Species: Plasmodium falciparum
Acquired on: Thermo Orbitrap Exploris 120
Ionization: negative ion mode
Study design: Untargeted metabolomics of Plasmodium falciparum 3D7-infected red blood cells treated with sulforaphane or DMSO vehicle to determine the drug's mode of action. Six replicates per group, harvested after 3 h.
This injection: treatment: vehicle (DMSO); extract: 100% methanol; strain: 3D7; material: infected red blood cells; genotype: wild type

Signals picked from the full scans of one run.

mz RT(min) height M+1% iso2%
860.716 12.80 1.7e5 - -
316.060 12.80 1.6e5 - -
99.006 12.80 1.3e5 - -
706.780 12.80 1.2e5 - -
122.965 12.80 1.0e5 - -
655.109 12.80 1.0e5 - -
315.402 12.80 9.7e4 - -
963.341 12.80 7.9e4 - -
571.820 12.80 7.5e4 - -
698.273 12.80 7.0e4 - -
1033.983 12.80 6.4e4 - -
285.271 12.80 6.3e4 - -
767.413 12.81 5.7e5 - -
305.069 12.81 4.7e5 25 -
633.295 12.81 3.0e5 - -
772.746 12.81 2.4e5 - -
984.173 12.81 2.3e5 - -
845.724 12.81 1.8e5 - -
898.205 12.81 1.8e5 - -
228.938 12.81 1.7e5 - -
242.948 12.81 1.6e5 - -
896.037 12.81 1.6e5 - -
826.730 12.81 1.6e5 - -
1010.163 12.81 1.4e5 - -
190.944 12.81 1.4e5 - -
823.410 12.81 1.2e5 - -
141.981 12.81 1.1e5 - -
334.883 12.81 1.1e5 - -
928.059 12.81 1.1e5 - -
454.352 12.81 1.1e5 - -
335.398 12.81 1.0e5 - -
167.961 12.81 8.8e4 - -
677.091 12.81 8.4e4 - -
350.040 12.81 6.5e4 - -
453.850 12.83 5.7e5 - -
732.091 12.83 5.1e5 - -
442.865 12.83 2.4e5 - -
327.051 12.83 1.9e5 - -
590.815 12.83 1.9e5 - -
1001.667 12.83 1.6e5 - -
944.690 12.83 1.3e5 - -
93.021 12.83 1.1e5 - -
440.886 12.83 8.4e4 - -
704.441 12.83 6.8e4 - -
313.078 12.83 6.2e4 - -
187.955 12.84 7.1e5 - -
277.925 12.84 6.3e5 - -
399.884 12.84 6.1e5 - -
171.960 12.84 5.6e5 - -
484.850 12.84 4.6e5 - -
310.935 12.84 4.1e5 - -
227.948 12.84 3.8e5 - -
480.853 12.84 3.6e5 - -
416.899 12.84 3.3e5 - -
165.973 12.84 3.0e5 - -
749.761 12.84 2.9e5 - -
465.856 12.84 2.6e5 - -
895.702 12.84 2.4e5 - -
147.963 12.84 2.4e5 - -
482.871 12.84 2.3e5 - -
825.394 12.84 2.0e5 - -
580.312 12.84 1.8e5 - -
704.106 12.84 1.6e5 - -
833.744 12.84 1.6e5 - -
967.180 12.84 1.4e5 - -
79.863 12.84 1.4e5 - -
181.009 12.84 1.3e5 - -
269.958 12.84 1.2e5 - -
211.953 12.84 1.2e5 - -
621.815 12.84 1.2e5 - -
164.964 12.84 1.0e5 - -
84.991 12.84 9.7e4 - -
864.744 12.84 9.6e4 - -
1015.332 12.84 9.2e4 - -
103.411 12.84 8.8e4 - -
718.269 12.84 8.6e4 - -
771.251 12.84 6.5e4 - -
376.906 12.86 4.7e5 - -
792.240 12.86 2.5e5 - -
601.806 12.86 2.3e5 - -
838.391 12.86 2.1e5 - -
190.955 12.86 1.8e5 - -
643.797 12.86 1.8e5 - -
468.855 12.86 1.4e5 - -
522.863 12.86 1.3e5 - -
142.982 12.86 1.1e5 - -
769.770 12.86 1.0e5 - -
907.392 12.86 9.9e4 - -
164.978 12.86 9.7e4 - -
727.779 12.86 9.7e4 - -
620.812 12.86 9.6e4 - -
964.694 12.86 8.8e4 - -
338.067 12.86 8.8e4 - -
758.777 12.86 6.4e4 - -
401.369 12.87 6.8e5 - -
789.404 12.87 6.4e5 - -
270.942 12.87 5.2e5 - -
613.800 12.87 4.8e5 40 -
272.922 12.87 4.3e5 - -
758.754 12.87 4.2e5 - -
972.681 12.87 2.0e5 - -
1020.161 12.87 1.8e5 - -
909.034 12.87 1.8e5 - -
931.358 12.87 1.5e5 236 -
780.763 12.87 1.5e5 - -
296.919 12.87 1.5e5 - -
880.713 12.87 1.3e5 - -
984.674 12.87 1.3e5 - -
836.749 12.87 1.1e5 - -
866.058 12.87 1.1e5 - -
641.091 12.87 1.0e5 - -
674.797 12.87 9.7e4 - -
286.891 12.87 8.9e4 - -
987.194 12.87 7.8e4 - -
966.011 12.89 4.6e5 - -
825.728 12.89 4.1e5 - -
246.942 12.89 3.3e5 - -
295.405 12.89 2.4e5 - -
648.118 12.89 1.9e5 - -
655.289 12.89 1.8e5 - -
803.404 12.89 1.6e5 - -
754.751 12.89 1.6e5 - -
940.689 12.89 1.6e5 - -
91.637 12.89 1.6e5 - -
852.719 12.89 1.6e5 - -
514.334 12.89 1.4e5 - -
124.002 12.89 1.4e5 - -
810.071 12.89 1.4e5 - -
732.760 12.89 1.1e5 - -
822.753 12.89 1.1e5 - -
93.034 12.89 9.3e4 - -
73.976 12.89 7.9e4 - -
93.020 12.89 7.4e4 - -
145.983 12.90 5.2e5 - -
560.316 12.90 2.6e5 - -
739.760 12.90 2.5e5 - -
296.908 12.90 1.5e5 - -
314.918 12.90 1.5e5 - -
378.886 12.90 1.3e5 - -
966.678 12.90 1.3e5 - -
1004.170 12.90 1.0e5 - -
408.883 12.90 9.3e4 - -
388.887 12.90 6.7e4 - -
860.047 12.92 6.4e5 - -
931.192 12.92 2.5e5 - -
228.926 12.92 2.4e5 - -
767.750 12.92 2.4e5 - -
732.426 12.92 1.9e5 - -
334.909 12.92 1.4e5 - -
400.853 12.92 1.4e5 - -
711.433 12.92 1.3e5 - -
914.198 12.92 1.1e5 - -
294.895 12.92 1.0e5 - -
588.835 12.92 1.0e5 - -
188.945 12.92 7.9e4 - -
887.708 12.92 6.9e4 - -
176.976 12.92 6.7e4 - -
683.439 12.93 6.4e5 - -
237.932 12.93 2.7e5 - -
228.924 12.93 2.7e5 - -
343.896 12.93 2.6e5 - -
803.069 12.93 2.0e5 - -
400.850 12.93 1.7e5 - -
661.449 12.93 1.7e5 - -
898.706 12.93 1.6e5 - -
334.883 12.93 1.4e5 - -
402.883 12.93 1.1e5 - -
420.864 12.93 9.5e4 - -
356.904 12.93 9.3e4 - -
983.922 12.93 9.1e4 - -
555.825 12.93 6.2e4 - -
309.951 12.93 6.2e4 - -
96.988 12.95 6.5e5 - -
802.737 12.95 6.0e5 - -
1003.668 12.95 3.6e5 - -
707.770 12.95 2.9e5 - -
860.381 12.95 2.4e5 - -
864.718 12.95 2.4e5 - -
939.709 12.95 1.6e5 - -
838.725 12.95 1.5e5 - -
362.891 12.95 1.4e5 - -
123.971 12.95 1.4e5 - -
154.994 12.95 1.4e5 - -
449.861 12.95 1.3e5 - -
692.782 12.95 1.2e5 - -
580.813 12.95 1.2e5 - -
951.356 12.95 1.2e5 137 -
489.853 12.95 1.1e5 - -
261.029 12.95 9.3e4 - -
929.374 12.95 9.2e4 - -
928.019 12.95 7.6e4 - -
526.828 12.96 4.1e5 - -
944.021 12.96 4.0e5 - -
228.939 12.96 2.6e5 - -
313.918 12.96 2.5e5 - -
878.209 12.96 2.0e5 - -
746.755 12.96 2.0e5 - -
270.929 12.96 1.2e5 - -
992.691 12.96 1.2e5 - -
795.416 12.96 1.1e5 - -
967.682 12.96 9.0e4 - -
134.973 12.96 6.9e4 - -
720.766 12.96 6.4e4 - -
70.311 12.96 6.3e4 - -
1014.669 12.98 5.6e5 14 -
813.734 12.98 2.6e5 - -
855.726 12.98 2.4e5 - -
683.774 12.98 1.8e5 - -
790.072 12.98 1.6e5 - -
788.089 12.98 1.4e5 - -
909.368 12.98 1.2e5 86 -
958.682 12.98 9.7e4 - -
168.973 12.98 9.1e4 - -
130.051 12.98 8.9e4 - -
335.398 12.98 8.6e4 - -
970.709 12.98 8.2e4 - -
950.684 12.99 5.5e5 - -
256.927 12.99 2.0e5 - -
208.954 12.99 9.1e4 - -
76.198 12.99 6.9e4 - -
182.989 13.01 3.8e5 - -
686.277 13.01 3.5e5 - -
979.342 13.01 3.4e5 - -
845.223 13.01 2.4e5 - -
633.795 13.01 2.0e5 - -
966.345 13.01 1.7e5 - -
739.428 13.01 1.6e5 - -
124.972 13.01 1.2e5 - -
505.848 13.01 1.1e5 - -
916.035 13.01 1.1e5 - -
955.208 13.01 9.3e4 - -
175.036 13.01 9.1e4 - -
383.889 13.01 8.0e4 - -
919.698 13.02 1.7e5 - -
724.773 13.02 1.4e5 - -
107.934 13.02 1.1e5 - -
752.768 13.02 9.8e4 - -
836.749 13.02 9.3e4 - -
978.176 13.02 8.8e4 - -
716.788 13.02 8.5e4 - -
203.987 13.02 7.8e4 - -
895.368 13.04 4.9e5 - -
719.263 13.04 3.3e5 - -
696.772 13.04 3.1e5 - -
944.356 13.04 2.0e5 - -
931.024 13.04 2.0e5 - -
940.940 13.04 1.1e5 - -
851.404 13.04 1.1e5 - -
994.005 13.04 9.9e4 - -
892.697 13.04 8.7e4 - -
726.777 13.04 7.8e4 - -
951.188 13.05 1.5e5 - -
922.046 13.05 8.3e4 - -
865.726 13.05 8.0e4 - -
894.053 13.05 7.6e4 - -
213.186 13.05 6.3e4 - -
817.398 13.07 1.8e5 - -
886.726 13.07 1.6e5 - -
993.670 13.07 1.5e5 - -
760.095 13.07 1.3e5 - -
957.431 13.07 1.0e5 - -
668.785 13.07 1.0e5 - -
963.341 13.07 9.8e4 - -
963.380 13.07 8.5e4 - -
907.392 13.07 8.3e4 - -
761.254 13.07 8.2e4 - -
1036.988 13.07 8.0e4 - -
673.794 13.07 7.4e4 - -
178.051 13.07 6.2e4 - -
830.738 13.08 1.7e5 - -
888.041 13.08 1.5e5 - -
93.020 13.08 8.0e4 - -
930.941 13.08 7.5e4 - -
136.962 13.08 6.6e4 - -
1001.332 13.10 3.7e5 - -
957.180 13.10 1.5e5 - -
792.742 13.10 1.3e5 - -
983.922 13.10 1.2e5 - -
1002.001 13.10 1.1e5 - -
1010.414 13.10 9.2e4 - -
985.332 13.10 7.8e4 - -
719.764 13.11 3.2e5 - -
772.245 13.11 2.8e5 - -
125.900 13.11 9.2e4 - -
85.029 13.11 6.5e4 - -
299.202 13.11 6.3e4 - -
873.713 13.13 2.0e5 - -
1037.657 13.13 1.3e5 - -
759.760 13.13 1.1e5 - -
970.710 13.13 7.7e4 - -
1025.662 13.13 7.3e4 - -
232.925 13.13 6.9e4 - -
866.716 13.16 3.0e5 - -
917.700 13.16 9.5e4 - -
751.255 13.16 7.9e4 - -
706.780 13.16 7.5e4 - -
957.369 13.16 7.4e4 - -
853.054 13.16 7.3e4 - -
939.707 13.18 1.3e5 - -
858.732 13.18 1.2e5 - -
1015.332 13.18 9.4e4 - -
957.432 13.18 9.1e4 - -
96.009 13.18 9.0e4 - -
867.218 13.18 7.4e4 - -
285.271 13.18 6.7e4 - -
768.082 13.19 1.2e5 - -
967.431 13.19 6.9e4 - -
779.760 13.19 6.8e4 - -
125.899 13.21 9.1e4 - -
697.106 13.21 8.0e4 - -
640.379 13.21 6.4e4 - -
951.356 13.21 6.3e4 - -
1020.161 13.22 1.4e5 75 -
961.690 13.22 1.2e5 - -
816.083 13.22 9.2e4 - -
817.732 13.22 8.7e4 - -
838.056 13.24 5.1e5 - -
105.936 13.24 2.2e5 - -
71.014 13.24 8.1e4 - -
914.721 13.24 7.7e4 - -
872.071 13.24 7.2e4 - -
247.057 13.24 6.6e4 - -
935.386 13.25 8.3e4 - -
904.199 13.27 9.6e4 - -
998.661 13.27 9.4e4 - -
752.768 13.28 1.1e5 - -
864.744 13.28 9.1e4 - -
814.235 13.28 6.7e4 - -
940.941 13.30 7.2e4 - -
970.709 13.30 7.0e4 - -
769.770 13.30 6.8e4 - -
866.058 13.31 6.9e4 - -
845.392 13.33 1.1e5 - -
1020.411 13.33 6.3e4 - -
822.054 13.34 1.1e5 - -
676.112 13.34 6.7e4 - -
697.438 13.34 6.6e4 - -
738.081 13.36 1.4e5 - -
91.030 13.37 7.6e4 - -
928.718 13.37 7.3e4 - -
71.014 13.37 7.0e4 - -
985.331 13.39 1.1e5 - -
716.090 13.39 9.1e4 - -
642.278 13.42 6.6e4 - -
808.724 13.44 1.4e5 - -
125.900 13.44 1.2e5 - -
892.698 13.44 1.2e5 - -
959.668 13.44 1.1e5 - -
608.790 13.45 1.5e5 - -
873.702 13.45 8.9e4 - -
950.009 13.45 8.5e4 - -
853.704 13.47 1.4e5 - -
926.682 13.47 1.0e5 - -
786.732 13.48 1.2e5 - -
680.768 13.48 1.1e5 - -
928.019 13.48 8.5e4 - -
1032.646 13.48 6.4e4 - -
751.411 13.50 1.0e5 - -
667.437 13.50 9.2e4 - -
621.796 13.50 6.4e4 - -
747.740 13.51 2.2e5 - -
714.754 13.53 1.9e5 25 26
568.813 13.53 7.1e4 - -
752.079 13.53 6.4e4 - -
661.772 13.54 1.9e5 - -
857.376 13.54 1.0e5 - -
384.876 13.54 8.9e4 - -
449.843 13.56 2.2e5 - -
588.794 13.56 2.0e5 - -
820.717 13.56 1.3e5 - -
767.735 13.56 1.2e5 - -
694.757 13.57 2.0e5 - -
118.918 13.57 1.3e5 - -
143.916 13.57 1.2e5 - -
736.746 13.57 8.4e4 - -
609.789 13.57 6.3e4 - -
641.776 13.59 2.5e5 - -
988.648 13.59 1.5e5 - -
776.720 13.59 7.4e4 - -
548.817 13.59 6.5e4 - -
766.073 13.59 6.4e4 - -
555.808 13.60 2.2e5 33 -
323.883 13.60 1.5e5 - -
230.530 13.60 7.2e4 - -
195.906 13.62 5.2e5 - -
482.829 13.62 1.5e5 - -
196.903 13.62 7.4e4 - -
396.861 13.63 2.9e5 - -
305.216 13.63 1.8e5 - -
564.791 13.63 1.5e5 - -
408.855 13.63 7.5e4 - -
515.831 13.63 6.6e4 - -
662.772 13.63 6.6e4 - -
670.755 13.65 1.7e5 - -
577.799 13.65 1.3e5 - -
458.826 13.65 1.0e5 - -
597.794 13.65 9.2e4 - -
860.699 13.65 8.3e4 - -
409.867 13.65 7.8e4 - -
542.810 13.65 7.6e4 - -
